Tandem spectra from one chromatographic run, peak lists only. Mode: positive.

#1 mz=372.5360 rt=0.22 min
strong (>30%): 183.051 192.056
medium (5-30%): 143.019 147.042 153.040 155.019 162.046 174.046 184.051 193.056 203.040 263.062 269.148 282.087

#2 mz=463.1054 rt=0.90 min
strong (>30%): 243.049 303.051
medium (5-30%): 163.039 244.051 302.067 304.054
weak (<5%): 228.039 285.098

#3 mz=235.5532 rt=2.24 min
strong (>30%): 135.045 163.040
medium (5-30%): 89.041 107.052 117.035 124.992 143.003 145.028 164.044 166.998 170.997 185.015 213.009 231.018

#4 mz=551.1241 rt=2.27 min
strong (>30%): 163.040
medium (5-30%): 135.045 145.030 164.044 393.048 411.061 429.070
weak (<5%): 213.006 231.017 255.021 273.028 374.077 405.072 412.061

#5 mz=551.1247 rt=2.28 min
strong (>30%): 163.040
medium (5-30%): 135.045 145.030 164.043 393.051 411.060 429.071
weak (<5%): 213.008 231.018 237.008 255.018 374.078 387.060 430.074

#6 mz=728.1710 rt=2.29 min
strong (>30%): 163.040 377.085
medium (5-30%): 355.103 374.076 378.089
weak (<5%): 164.043 215.053 359.073 379.092 411.060 429.073 551.124 567.103 585.114

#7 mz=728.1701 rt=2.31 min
strong (>30%): 163.040 377.085
medium (5-30%): 355.104 374.078 378.089
weak (<5%): 164.043 185.022 215.052 359.074 379.091 411.063 429.071 551.123 585.115

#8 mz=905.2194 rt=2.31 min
strong (>30%): 163.040 374.077 551.124
medium (5-30%): 164.043 375.081 429.073 551.627 552.127 567.102 585.113 586.118 747.145 748.145
weak (<5%): 411.065

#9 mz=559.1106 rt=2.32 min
strong (>30%): 163.040 377.084
medium (5-30%): 135.044 145.029 164.044 302.986 330.996 372.998 378.993 409.023 410.032
weak (<5%): 345.011 378.088

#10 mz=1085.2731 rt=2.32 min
strong (>30%): 377.085
medium (5-30%): 163.040 374.076 378.089 551.124 551.626 747.143
weak (<5%): 375.080 379.089 552.127 552.631 585.112 731.181 748.151

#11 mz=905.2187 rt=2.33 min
strong (>30%): 163.040 374.077 551.123
medium (5-30%): 164.043 375.079 429.072 551.624 552.124 567.101 585.112 586.116 747.146 748.146
weak (<5%): 411.064

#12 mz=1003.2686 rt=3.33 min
strong (>30%): 331.082 493.134
medium (5-30%): 332.085 494.137
weak (<5%): 333.087 495.140

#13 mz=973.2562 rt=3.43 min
strong (>30%): 331.081 493.134
medium (5-30%): 332.085 463.124 464.127 494.137
weak (<5%): 333.086 465.130 495.141

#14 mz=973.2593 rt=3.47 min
strong (>30%): 331.082 493.135
medium (5-30%): 332.085 463.124 464.128 494.138
weak (<5%): 333.090 495.141 649.117

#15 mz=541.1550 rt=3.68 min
strong (>30%): 249.040 377.087
medium (5-30%): 234.015 250.043 362.065 378.091
weak (<5%): 219.103 251.045 344.084 349.056 363.067 379.093 411.093

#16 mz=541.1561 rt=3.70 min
strong (>30%): 249.040
medium (5-30%): 234.016 250.043 377.088
weak (<5%): 167.034 205.047 219.101 235.021 251.045 349.057 362.065 363.069 378.092 411.095

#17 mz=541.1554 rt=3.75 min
strong (>30%): 249.040
medium (5-30%): 234.017 250.044 377.088
weak (<5%): 193.087 211.096 235.019 251.047 362.062 378.089 411.093

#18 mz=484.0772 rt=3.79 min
strong (>30%): 303.051 359.009 377.019 395.028
medium (5-30%): 185.042 304.055 305.055 324.026 325.034 340.998 360.012 378.023 396.033 419.025

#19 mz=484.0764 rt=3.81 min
strong (>30%): 303.050 377.018
medium (5-30%): 185.042 304.054 305.056 324.024 325.033 340.998 359.009 378.026 395.029 396.035
weak (<5%): 335.097 360.013

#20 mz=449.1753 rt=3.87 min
strong (>30%): 135.081 163.076 287.128
medium (5-30%): 136.083 141.021 164.081 181.088 287.057 288.130 317.066 357.114 449.181
weak (<5%): 107.087 288.064

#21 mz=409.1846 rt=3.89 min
strong (>30%): 409.183
medium (5-30%): 153.094 233.161 249.040
weak (<5%): 107.086 145.105 234.028 331.082

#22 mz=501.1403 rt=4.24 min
strong (>30%): 147.045 163.039
medium (5-30%): 119.049 135.043 145.028 148.048 164.042 303.056 371.076 499.216
weak (<5%): 120.053 368.048 372.077 457.209

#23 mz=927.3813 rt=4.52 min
strong (>30%): 167.071 211.097
medium (5-30%): 168.075 193.090
weak (<5%): 137.099 169.072 212.101 291.042 303.052 409.186 471.216 483.160

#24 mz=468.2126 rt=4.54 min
strong (>30%): 333.080 335.096
medium (5-30%): 81.072 95.088 137.134 231.017 303.052 334.084 336.098
weak (<5%): 79.060 133.039 145.051 249.029 291.038

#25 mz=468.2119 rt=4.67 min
strong (>30%): 303.049 333.077 335.094
medium (5-30%): 81.072 127.040 133.049 137.136 167.036 249.031 291.040 303.084 331.079 355.139

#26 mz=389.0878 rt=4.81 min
strong (>30%): 287.019 315.013
medium (5-30%): 167.070 269.012 288.019 289.035 297.004 316.012 343.044
weak (<5%): 207.032 317.020 389.091

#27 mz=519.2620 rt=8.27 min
strong (>30%): 519.263
medium (5-30%): 251.048 307.111 363.172 364.181

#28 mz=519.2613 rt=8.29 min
strong (>30%): 519.262
medium (5-30%): 251.044 307.106 308.110 363.172 364.176 419.249

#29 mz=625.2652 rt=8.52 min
strong (>30%): 622.029
medium (5-30%): 477.989 540.007 623.032
weak (<5%): 331.954 351.961 393.971 413.979 415.975 455.988 475.994 541.008 558.016

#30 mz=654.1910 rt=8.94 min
strong (>30%): 594.169 595.171 596.168
medium (5-30%): 494.154 496.151 521.140 597.173
weak (<5%): 495.159 522.146 523.149 524.139 537.172 539.239 654.188

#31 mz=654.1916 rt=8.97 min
strong (>30%): 594.167 595.172 596.170
medium (5-30%): 494.159 496.154 521.145 522.144 529.386 597.171
weak (<5%): 495.150

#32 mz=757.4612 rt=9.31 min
strong (>30%): 184.075 277.180 613.447 614.450
medium (5-30%): 137.061 183.040 231.175 232.181 249.187 278.182 337.273 351.215 615.458 631.457

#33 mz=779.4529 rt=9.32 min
strong (>30%): 653.435 654.447 779.447
medium (5-30%): 373.201 467.245 499.210 655.444 671.437

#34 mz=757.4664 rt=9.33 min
strong (>30%): 137.059 184.074 277.181 613.444 614.448
medium (5-30%): 183.045 203.183 231.175 249.186 250.194 278.186 337.272 351.219 615.452

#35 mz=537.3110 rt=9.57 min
strong (>30%): 537.308
medium (5-30%): 282.281
weak (<5%): 203.055 281.293 283.285

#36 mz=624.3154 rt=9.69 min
strong (>30%): 621.307 622.029 622.311
medium (5-30%): 540.006 561.287 562.289
weak (<5%): 393.971 460.226 461.232 477.989 533.258 558.019 563.292 593.275

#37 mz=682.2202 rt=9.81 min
strong (>30%): 622.199 623.203 624.200
medium (5-30%): 494.152 495.158 496.155 520.132 521.139 522.137 523.142 625.207 682.219
weak (<5%): 524.146 594.206

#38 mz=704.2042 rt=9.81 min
strong (>30%): 704.203
medium (5-30%): 522.490
weak (<5%): 203.055 523.493 540.498 575.503 577.518 583.409

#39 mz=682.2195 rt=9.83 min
strong (>30%): 622.199 623.205 624.200
medium (5-30%): 494.153 496.150 520.127 521.137 522.135 523.139 524.143 625.196 682.219
weak (<5%): 203.052 495.156

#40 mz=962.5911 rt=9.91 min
strong (>30%): 962.588
medium (5-30%): 681.351 683.357 736.530
weak (<5%): 335.263 342.778 405.148 682.350 684.360 737.538 799.527 800.531

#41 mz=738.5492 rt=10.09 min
strong (>30%): 738.549
weak (<5%): 484.329

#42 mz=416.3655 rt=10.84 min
strong (>30%): 151.076
medium (5-30%): 150.068 152.079 177.092 191.108 416.370
weak (<5%): 80.951 135.081 164.080 165.091 205.124

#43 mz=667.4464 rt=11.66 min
strong (>30%): 667.451
weak (<5%): 158.967 651.772

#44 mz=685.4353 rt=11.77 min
strong (>30%): 685.435
weak (<5%): 158.969 216.927 226.950

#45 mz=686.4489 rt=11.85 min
strong (>30%): 686.448
medium (5-30%): 158.969 216.925 670.776 671.111 683.445
weak (<5%): 671.783 684.418

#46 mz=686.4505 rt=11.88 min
strong (>30%): 686.452
medium (5-30%): 158.958 226.955 615.577 657.400 671.121 671.455

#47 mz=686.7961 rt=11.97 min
strong (>30%): 686.800
medium (5-30%): 158.968 559.515 560.522 615.498 616.500 617.486
weak (<5%): 226.954 683.409

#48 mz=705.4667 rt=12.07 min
strong (>30%): 705.466
medium (5-30%): 158.962 226.952 641.505 690.457 690.791

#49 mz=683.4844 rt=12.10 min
strong (>30%): 615.496 616.499
medium (5-30%): 617.498
weak (<5%): 90.979 313.270

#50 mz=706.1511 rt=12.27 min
strong (>30%): 706.147
medium (5-30%): 158.963 226.954

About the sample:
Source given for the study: food metagenome
MS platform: maXis
Study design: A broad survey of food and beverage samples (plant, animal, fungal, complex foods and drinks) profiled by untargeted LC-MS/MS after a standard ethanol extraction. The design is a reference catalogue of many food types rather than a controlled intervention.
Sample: setting: solid material, frozen; method: C18 reverse phase UHPLC, ESI positive, Bruker maXis impact HD; material: Blueberries_raw; extract: ethanol-water (19:1); food category: food_source_plant
Title: GFOP - Food - Beverage - Data set 1
